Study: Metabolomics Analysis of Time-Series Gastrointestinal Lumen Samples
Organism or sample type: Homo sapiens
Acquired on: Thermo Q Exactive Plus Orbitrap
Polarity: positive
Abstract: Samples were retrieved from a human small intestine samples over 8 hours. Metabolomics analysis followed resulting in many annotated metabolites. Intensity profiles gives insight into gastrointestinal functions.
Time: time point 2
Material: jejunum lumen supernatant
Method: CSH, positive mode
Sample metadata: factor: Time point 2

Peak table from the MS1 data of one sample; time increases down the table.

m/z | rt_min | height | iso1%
198.197 | 10.73 | 1.4e5 | -
802.722 | 10.73 | 1.3e5 | -
196.181 | 10.75 | 1.9e5 | -
588.821 | 10.75 | 1.3e5 | -
199.183 | 10.76 | 9.6e4 | -
196.220 | 10.77 | 1.2e5 | -
197.168 | 10.77 | 1.1e5 | -
214.061 | 10.77 | 1.0e5 | -
451.363 | 10.77 | 8.5e4 | -
447.906 | 10.77 | 1.0e5 | -
379.918 | 10.77 | 1.0e5 | -
381.299 | 10.77 | 1.0e5 | -
458.422 | 10.77 | 9.3e4 | -
336.231 | 10.77 | 9.0e4 | -
280.164 | 10.77 | 8.9e4 | -
416.375 | 10.77 | 8.6e4 | -
130.154 | 10.78 | 9.5e4 | -
213.229 | 10.79 | 1.8e5 | -
214.958 | 10.79 | 1.6e5 | -
158.064 | 10.79 | 9.6e4 | -
252.233 | 10.79 | 9.3e4 | -
132.139 | 10.80 | 1.1e5 | -
424.898 | 10.81 | 1.7e5 | -
142.160 | 10.81 | 1.6e5 | -
469.331 | 10.81 | 1.3e5 | -
140.998 | 10.81 | 1.1e5 | -
214.121 | 10.81 | 8.5e4 | -
304.262 | 10.83 | 1.5e5 | -
350.255 | 10.83 | 1.4e5 | -
344.867 | 10.83 | 8.9e4 | -
803.547 | 10.83 | 4.7e5 | -
318.242 | 10.83 | 4.3e5 | 21
334.236 | 10.83 | 2.0e5 | -
490.871 | 10.83 | 1.5e5 | -
546.833 | 10.83 | 1.4e5 | -
422.328 | 10.83 | 1.4e5 | -
278.894 | 10.83 | 1.0e5 | -
478.845 | 10.84 | 1.8e5 | -
321.261 | 10.84 | 1.3e5 | -
254.249 | 10.84 | 1.0e5 | -
198.197 | 10.85 | 1.3e5 | -
160.032 | 10.85 | 1.0e5 | -
548.830 | 10.85 | 9.7e4 | -
363.931 | 10.85 | 8.6e4 | -
252.047 | 10.86 | 2.1e5 | -
220.168 | 10.86 | 1.1e5 | -
215.035 | 10.86 | 9.5e4 | -
199.182 | 10.86 | 9.1e4 | -
342.870 | 10.86 | 1.3e5 | -
256.047 | 10.86 | 1.1e5 | -
140.998 | 10.87 | 1.1e5 | -
228.197 | 10.87 | 8.5e4 | -
196.159 | 10.88 | 1.6e5 | -
372.048 | 10.88 | 7.8e4 | -
378.299 | 10.89 | 1.5e5 | -
214.064 | 10.89 | 1.3e5 | -
449.156 | 10.89 | 1.1e5 | -
196.119 | 10.89 | 1.0e5 | -
352.247 | 10.89 | 1.6e5 | -
448.352 | 10.89 | 1.3e5 | -
339.346 | 10.89 | 1.3e5 | -
214.113 | 10.90 | 2.0e5 | -
196.181 | 10.90 | 1.6e5 | -
626.351 | 10.90 | 1.5e5 | -
159.027 | 10.90 | 1.5e5 | -
431.240 | 10.90 | 1.1e5 | -
237.077 | 10.92 | 1.9e5 | -
786.841 | 10.92 | 1.3e5 | -
805.553 | 10.92 | 1.1e5 | -
220.052 | 10.92 | 1.6e5 | -
161.008 | 10.92 | 9.6e4 | -
238.069 | 10.92 | 9.4e4 | -
682.808 | 10.92 | 9.3e4 | -
233.122 | 10.92 | 9.1e4 | -
142.004 | 10.93 | 4.3e5 | -
198.197 | 10.93 | 1.4e5 | -
156.139 | 10.93 | 1.1e5 | -
609.882 | 10.93 | 8.7e4 | -
214.957 | 10.94 | 1.7e5 | -
534.454 | 10.94 | 1.6e5 | -
480.843 | 10.94 | 1.2e5 | -
829.729 | 10.94 | 1.2e5 | -
558.860 | 10.94 | 9.9e4 | -
140.998 | 10.95 | 1.1e5 | -
590.818 | 10.95 | 1.1e5 | -
170.028 | 10.95 | 9.6e4 | -
158.065 | 10.95 | 9.3e4 | -
702.866 | 10.95 | 1.7e5 | -
210.059 | 10.95 | 1.7e5 | -
855.744 | 10.97 | 1.5e5 | -
214.144 | 10.98 | 4.0e5 | -
410.858 | 10.98 | 1.7e5 | -
907.775 | 10.98 | 1.1e5 | -
121.029 | 10.98 | 8.3e4 | -
881.760 | 10.98 | 1.7e5 | 80
284.911 | 10.98 | 1.2e5 | -
140.998 | 10.98 | 1.2e5 | -
602.862 | 10.98 | 1.0e5 | -
876.807 | 10.98 | 9.6e4 | -
198.177 | 10.99 | 3.1e5 | -
